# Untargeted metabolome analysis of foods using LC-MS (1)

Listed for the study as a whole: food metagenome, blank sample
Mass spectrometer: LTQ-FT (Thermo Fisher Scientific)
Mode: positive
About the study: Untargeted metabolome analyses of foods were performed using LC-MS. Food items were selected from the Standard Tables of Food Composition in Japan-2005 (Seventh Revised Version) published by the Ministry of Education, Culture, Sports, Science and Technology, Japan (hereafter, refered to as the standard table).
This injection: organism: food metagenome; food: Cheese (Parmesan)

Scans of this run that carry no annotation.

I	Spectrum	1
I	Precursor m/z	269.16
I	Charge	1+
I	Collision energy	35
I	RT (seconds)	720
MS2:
251.24 (100);
156.00 (34);
223.20 (4);
234.17 (4);
176.97 (3);
207.17 (3);
152.11 (2);
110.03 (2)
//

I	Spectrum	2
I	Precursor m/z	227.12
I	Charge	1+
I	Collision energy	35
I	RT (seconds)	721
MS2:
113.93 (100)
//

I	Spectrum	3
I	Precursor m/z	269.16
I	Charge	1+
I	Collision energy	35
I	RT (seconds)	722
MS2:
251.15 (100);
155.96 (32);
109.97 (3);
223.17 (3);
207.23 (3);
234.22 (2);
177.05 (2)
//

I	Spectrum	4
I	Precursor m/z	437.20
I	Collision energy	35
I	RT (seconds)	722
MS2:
290.25 (100);
379.09 (3);
300.17 (2)
//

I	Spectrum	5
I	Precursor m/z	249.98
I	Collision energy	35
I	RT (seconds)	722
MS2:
214.10 (100);
231.04 (31);
147.95 (8);
232.10 (7);
203.06 (3);
172.80 (2)
//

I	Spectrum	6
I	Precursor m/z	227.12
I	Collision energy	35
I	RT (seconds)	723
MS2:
113.95 (100);
209.03 (2)
//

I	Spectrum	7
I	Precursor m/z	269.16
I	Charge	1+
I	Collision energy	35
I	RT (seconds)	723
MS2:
251.23 (100);
156.06 (32);
207.16 (5);
234.20 (4);
223.15 (4);
177.07 (3)
//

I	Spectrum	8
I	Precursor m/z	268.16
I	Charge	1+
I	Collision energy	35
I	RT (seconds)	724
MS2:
150.95 (100);
209.98 (27);
230.04 (7);
169.13 (6);
223.08 (6);
250.20 (4)
//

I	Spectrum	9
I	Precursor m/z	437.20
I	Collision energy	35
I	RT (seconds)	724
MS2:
290.23 (100);
308.21 (5);
376.46 (5);
364.24 (4)
//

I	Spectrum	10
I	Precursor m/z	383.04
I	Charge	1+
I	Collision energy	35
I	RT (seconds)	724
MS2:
366.15 (100);
365.20 (9);
253.98 (8);
214.09 (3)
//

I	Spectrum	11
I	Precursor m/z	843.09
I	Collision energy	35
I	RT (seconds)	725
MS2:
784.34 (100);
597.42 (69);
785.29 (67);
726.99 (59);
806.94 (48);
596.17 (34);
779.30 (31);
667.41 (27);
536.06 (26);
696.58 (26);
724.85 (24);
633.48 (23);
695.33 (23);
653.01 (21)
//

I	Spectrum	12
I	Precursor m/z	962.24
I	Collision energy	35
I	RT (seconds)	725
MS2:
832.89 (100);
815.41 (96);
926.06 (92);
778.20 (92);
915.74 (84);
774.69 (82);
917.79 (82);
843.66 (70);
943.73 (53);
888.14 (52);
944.62 (52);
707.82 (51);
766.30 (48);
886.07 (43)
//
